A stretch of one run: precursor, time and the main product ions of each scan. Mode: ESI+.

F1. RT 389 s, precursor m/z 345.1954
105.0373 = 100, 155.0724 = 5, 163.0819 = 69, 164.0845 = 10, 184.1438 = 4, 191.0674 = 5, 215.0354 = 5, 233.0673 = 11, 235.0454 = 12, 255.2430 = 22, 289.1288 = 21, 291.1083 = 12, 309.1957 = 5, 313.1871 = 5, 343.1979 = 6, 345.1934 = 31

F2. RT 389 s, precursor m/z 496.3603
86.0993 = 4, 104.1107 = 22, 125.0044 = 7, 184.0811 = 100, 185.0841 = 9, 258.1216 = 6, 261.1205 = 5, 313.2854 = 5, 405.1790 = 3, 447.1996 = 2, 493.2983 = 2, 493.3337 = 4, 494.3379 = 3, 496.3594 = 21

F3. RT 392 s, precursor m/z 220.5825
77.0407 = 7, 95.0532 = 18, 105.0384 = 86, 106.0426 = 7, 117.0068 = 6, 131.0050 = 2, 150.9904 = 3, 160.9980 = 28, 166.0042 = 2, 168.9998 = 3, 171.0429 = 2, 173.0533 = 2, 179.0102 = 43, 180.0159 = 3, 197.0213 = 83, 198.0259 = 9, 199.0186 = 2, 203.0698 = 2, 215.0327 = 100, 216.0354 = 6

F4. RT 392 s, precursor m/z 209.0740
77.0427 = 10, 81.0736 = 3, 95.0521 = 15, 105.0377 = 100, 105.0732 = 3, 117.0059 = 8, 149.0666 = 20, 160.9970 = 9, 175.0315 = 3, 179.0090 = 21, 181.0597 = 5, 184.0130 = 4, 197.0202 = 39, 207.0638 = 3

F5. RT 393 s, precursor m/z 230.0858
77.0421 = 7, 95.0524 = 10, 105.0385 = 68, 106.0412 = 2, 117.0053 = 4, 160.9988 = 18, 179.0099 = 39, 197.0209 = 62, 198.0244 = 2, 215.0319 = 100, 216.0359 = 3

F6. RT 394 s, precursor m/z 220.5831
56.9611 = 3, 77.0424 = 13, 95.0526 = 16, 105.0388 = 85, 106.0437 = 4, 117.0098 = 3, 132.9798 = 3, 150.9890 = 3, 160.9995 = 22, 179.0093 = 38, 180.0124 = 4, 189.0542 = 3, 197.0205 = 72, 198.0267 = 6, 199.0324 = 3, 215.0326 = 100, 216.0365 = 5, 217.0324 = 3, 217.0864 = 4, 219.0235 = 3

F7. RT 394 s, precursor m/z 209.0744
77.0424 = 13, 95.0527 = 19, 105.0379 = 100, 106.0437 = 5, 110.9827 = 5, 117.0080 = 6, 149.0665 = 19, 160.9977 = 11, 171.0412 = 4, 179.0106 = 23, 181.0667 = 4, 185.0600 = 6, 197.0211 = 40

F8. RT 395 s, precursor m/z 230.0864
77.0417 = 10, 95.0523 = 12, 105.0382 = 71, 106.0433 = 2, 117.0062 = 3, 160.9980 = 18, 179.0089 = 39, 197.0207 = 65, 215.0323 = 100, 216.0352 = 5

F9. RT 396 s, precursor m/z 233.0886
56.9681 = 3, 77.0420 = 10, 95.0528 = 10, 105.0378 = 65, 106.0417 = 5, 117.0049 = 3, 160.9987 = 20, 179.0092 = 39, 180.0124 = 2, 197.0208 = 74, 198.0243 = 7, 215.0317 = 100, 216.0362 = 10

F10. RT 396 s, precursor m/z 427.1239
105.0145 = 6, 105.0376 = 100, 106.0412 = 13, 147.1262 = 6, 160.9994 = 10, 163.0833 = 58, 179.0113 = 30, 197.0211 = 51, 201.1588 = 8, 215.0314 = 82, 216.0356 = 9, 233.0325 = 6, 255.0650 = 7, 327.1969 = 7, 337.2190 = 10, 345.2086 = 12, 355.2288 = 14, 365.1512 = 42, 366.1598 = 8, 383.1729 = 6, 399.1308 = 17, 401.1863 = 8, 417.1374 = 8, 419.1952 = 34, 420.2048 = 6, 424.2827 = 6, 425.2976 = 9, 427.1250 = 58

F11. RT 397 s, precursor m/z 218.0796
77.0414 = 15, 95.0532 = 24, 105.0385 = 82, 106.0412 = 6, 155.0458 = 7, 160.9979 = 19, 179.0090 = 50, 189.0541 = 6, 193.0516 = 6, 197.0209 = 63, 203.0680 = 11, 207.0670 = 6, 213.0863 = 7, 215.0326 = 100, 216.0372 = 9

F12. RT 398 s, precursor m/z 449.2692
105.0383 = 5, 147.1228 = 3, 149.0667 = 5, 155.0770 = 7, 163.1184 = 3, 249.1236 = 5, 307.1673 = 3, 317.2200 = 3, 335.2284 = 3, 365.1599 = 6, 383.1707 = 16, 392.1749 = 3, 401.1292 = 3, 401.1823 = 42, 402.1875 = 4, 403.1869 = 3, 403.2239 = 3, 410.1856 = 5, 419.1962 = 100, 420.2008 = 24, 421.1910 = 4, 437.2064 = 74, 438.2072 = 17, 439.2068 = 8, 445.2396 = 3, 446.3061 = 3, 447.2936 = 20, 449.2701 = 82

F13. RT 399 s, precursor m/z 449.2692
95.0535 = 3, 105.0394 = 4, 149.0674 = 4, 155.0772 = 11, 157.0925 = 5, 163.0842 = 4, 173.0889 = 3, 277.0141 = 3, 317.2078 = 4, 333.2167 = 3, 337.2209 = 3, 365.1619 = 3, 383.1729 = 16, 384.1754 = 4, 401.1838 = 49, 402.1893 = 7, 403.2166 = 3, 405.1782 = 4, 410.1861 = 3, 419.1953 = 100, 420.1960 = 20, 421.1954 = 7, 423.2021 = 3, 437.2044 = 53, 438.2127 = 11, 439.2083 = 4, 447.2916 = 16, 449.2701 = 59

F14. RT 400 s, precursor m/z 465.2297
95.0908 = 16, 105.0371 = 32, 107.0878 = 7, 145.0253 = 8, 149.0674 = 14, 163.0346 = 11, 163.0819 = 9, 197.0186 = 7, 215.0323 = 15, 295.0847 = 54, 311.0558 = 18, 337.2155 = 6, 365.1595 = 9, 369.2068 = 6, 383.1739 = 13, 401.1824 = 28, 419.1471 = 12, 419.1958 = 100, 420.1981 = 15, 421.1918 = 10, 427.1198 = 16, 437.2051 = 70, 438.2108 = 17, 443.2110 = 12, 461.2152 = 11, 462.3073 = 13, 463.2462 = 7, 463.3203 = 29

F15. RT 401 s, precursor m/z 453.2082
81.0738 = 2, 89.0612 = 1, 105.0387 = 7, 111.0480 = 1, 114.0714 = 1, 133.1064 = 1, 145.1280 = 1, 149.0671 = 2, 155.0786 = 5, 156.0809 = 2, 163.0834 = 3, 163.1401 = 2, 173.0887 = 1, 215.0316 = 4, 251.0980 = 1, 285.0782 = 2, 313.1735 = 2, 317.2134 = 2, 319.2055 = 1, 331.1659 = 17, 332.1709 = 3, 337.2163 = 3, 371.1847 = 1, 430.2145 = 1, 450.2851 = 2, 450.3095 = 2, 451.3239 = 5, 453.2087 = 100

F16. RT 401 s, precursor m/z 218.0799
77.0397 = 11, 95.0538 = 12, 105.0387 = 81, 106.0413 = 4, 150.9916 = 9, 160.9995 = 18, 169.0024 = 4, 171.0380 = 4, 179.0103 = 40, 181.0627 = 3, 189.0507 = 6, 197.0208 = 64, 198.0296 = 9, 199.0720 = 4, 202.0268 = 5, 203.0679 = 4, 215.0318 = 100, 216.0343 = 6

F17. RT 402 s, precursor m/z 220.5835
77.0412 = 10, 95.0535 = 14, 105.0390 = 73, 106.0425 = 4, 117.0055 = 4, 133.0228 = 2, 150.9941 = 3, 160.9994 = 14, 179.0104 = 39, 180.0112 = 3, 184.0121 = 2, 197.0216 = 75, 198.0271 = 3, 215.0336 = 100, 216.0363 = 6

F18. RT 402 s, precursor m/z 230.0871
77.0423 = 8, 95.0534 = 10, 105.0390 = 71, 106.0428 = 3, 117.0068 = 3, 160.9993 = 15, 179.0104 = 39, 197.0215 = 63, 215.0331 = 100, 216.0377 = 3

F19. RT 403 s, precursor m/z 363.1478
77.0423 = 3, 95.0532 = 4, 105.0384 = 100, 106.0420 = 12, 160.9993 = 5, 163.0835 = 42, 164.0867 = 12, 179.0103 = 13, 197.0218 = 21, 215.0332 = 31, 216.0357 = 3, 233.0434 = 2, 243.1111 = 10, 255.0663 = 2, 359.0975 = 2

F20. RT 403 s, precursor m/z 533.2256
105.0383 = 96, 106.0417 = 7, 163.0832 = 100, 164.0869 = 13, 179.0098 = 6, 197.0215 = 10, 209.0757 = 4, 215.0335 = 15, 240.1032 = 4, 295.0997 = 4, 301.1241 = 31, 302.1267 = 3, 313.1111 = 3, 319.0644 = 3, 341.0850 = 3, 359.0967 = 4, 362.1453 = 86, 363.1486 = 11, 381.1199 = 14, 382.1219 = 3, 399.1305 = 49, 400.1338 = 13, 503.1615 = 95, 504.1648 = 30, 505.1664 = 6, 521.1723 = 30, 522.1759 = 10, 531.3851 = 6

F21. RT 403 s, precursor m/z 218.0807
77.0423 = 15, 95.0533 = 24, 95.0902 = 4, 98.9899 = 5, 105.0394 = 82, 106.0433 = 7, 117.0054 = 4, 150.9891 = 8, 160.9981 = 16, 171.0391 = 4, 179.0117 = 40, 180.0167 = 4, 184.0124 = 5, 189.0512 = 5, 197.0213 = 73, 198.0260 = 7, 199.0756 = 4, 215.0336 = 100, 216.0370 = 7

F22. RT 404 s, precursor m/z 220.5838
77.0422 = 8, 95.0530 = 12, 105.0390 = 87, 106.0442 = 3, 117.0059 = 4, 160.9988 = 20, 179.0101 = 35, 180.0133 = 3, 197.0220 = 76, 199.0272 = 2, 202.0216 = 2, 211.0376 = 2, 215.0333 = 100, 216.0358 = 6

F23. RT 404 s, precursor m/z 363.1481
77.0424 = 3, 95.0541 = 4, 105.0386 = 100, 106.0420 = 11, 160.9998 = 6, 163.0836 = 41, 164.0868 = 12, 179.0108 = 13, 197.0219 = 20, 215.0334 = 30, 216.0362 = 2, 243.1112 = 11, 319.0636 = 2

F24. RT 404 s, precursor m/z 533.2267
105.0384 = 89, 106.0422 = 8, 160.9984 = 3, 163.0835 = 100, 164.0870 = 12, 179.0106 = 6, 197.0221 = 9, 209.0754 = 3, 215.0331 = 13, 240.1032 = 4, 295.0998 = 4, 301.1245 = 33, 302.1269 = 3, 313.1115 = 4, 319.0641 = 4, 359.0969 = 3, 362.1455 = 85, 363.1491 = 12, 381.1193 = 14, 382.1225 = 3, 399.1305 = 50, 400.1342 = 12, 503.1616 = 93, 504.1649 = 32, 505.1671 = 6, 521.1722 = 30, 522.1771 = 10, 531.3891 = 4

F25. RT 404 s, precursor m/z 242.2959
56.9697 = 3, 77.0431 = 5, 81.0738 = 2, 95.0533 = 9, 105.0388 = 85, 106.0419 = 13, 117.0047 = 4, 133.0231 = 2, 150.9920 = 3, 160.9998 = 18, 163.0818 = 5, 179.0103 = 39, 180.0152 = 3, 197.0221 = 79, 198.0253 = 7, 199.0144 = 2, 215.0331 = 100, 216.0361 = 13, 217.0396 = 2, 233.0438 = 8, 239.0445 = 5, 242.2954 = 10

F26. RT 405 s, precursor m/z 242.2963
77.0434 = 5, 95.0545 = 8, 105.0393 = 73, 106.0421 = 9, 117.0067 = 4, 150.9933 = 3, 161.0001 = 18, 163.0836 = 6, 169.0014 = 4, 179.0107 = 48, 180.0155 = 6, 197.0220 = 73, 198.0278 = 4, 199.0226 = 2, 215.0334 = 100, 216.0364 = 10, 219.0298 = 2, 233.0433 = 7, 234.0491 = 2, 239.0435 = 4, 242.2979 = 12

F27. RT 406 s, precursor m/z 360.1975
95.0535 = 2, 105.0385 = 100, 106.0420 = 7, 160.9992 = 4, 163.0836 = 84, 164.0871 = 7, 179.0101 = 8, 197.0219 = 14, 215.0333 = 21, 319.0639 = 2

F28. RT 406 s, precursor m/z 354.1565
77.0440 = 2, 95.0535 = 6, 105.0386 = 100, 106.0422 = 8, 163.0840 = 38, 164.0872 = 4, 181.0444 = 2, 197.0202 = 3, 199.0565 = 6, 200.0577 = 4, 215.0339 = 4, 277.2326 = 2, 303.0876 = 5, 337.2264 = 3, 343.1220 = 2, 352.2340 = 2

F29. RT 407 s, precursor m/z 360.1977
95.0537 = 2, 105.0385 = 100, 106.0419 = 7, 160.9983 = 3, 163.0835 = 83, 164.0870 = 8, 179.0103 = 7, 197.0219 = 12, 215.0331 = 18, 319.0657 = 3

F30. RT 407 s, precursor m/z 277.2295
81.0741 = 9, 83.0902 = 8, 91.0590 = 5, 93.0735 = 7, 95.0540 = 5, 95.0898 = 22, 105.0361 = 13, 109.1055 = 8, 117.0081 = 7, 131.0934 = 6, 151.1165 = 6, 160.9989 = 20, 165.1340 = 9, 179.0112 = 33, 197.0219 = 88, 198.0268 = 6, 199.0573 = 6, 213.0947 = 6, 215.0328 = 100, 216.0375 = 7, 229.0424 = 6, 231.1032 = 12, 233.0476 = 6, 239.0941 = 8, 255.1381 = 10, 273.1495 = 13

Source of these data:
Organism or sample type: Homo sapiens
Mass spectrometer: impact
Method: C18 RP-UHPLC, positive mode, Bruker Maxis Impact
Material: Urine
Data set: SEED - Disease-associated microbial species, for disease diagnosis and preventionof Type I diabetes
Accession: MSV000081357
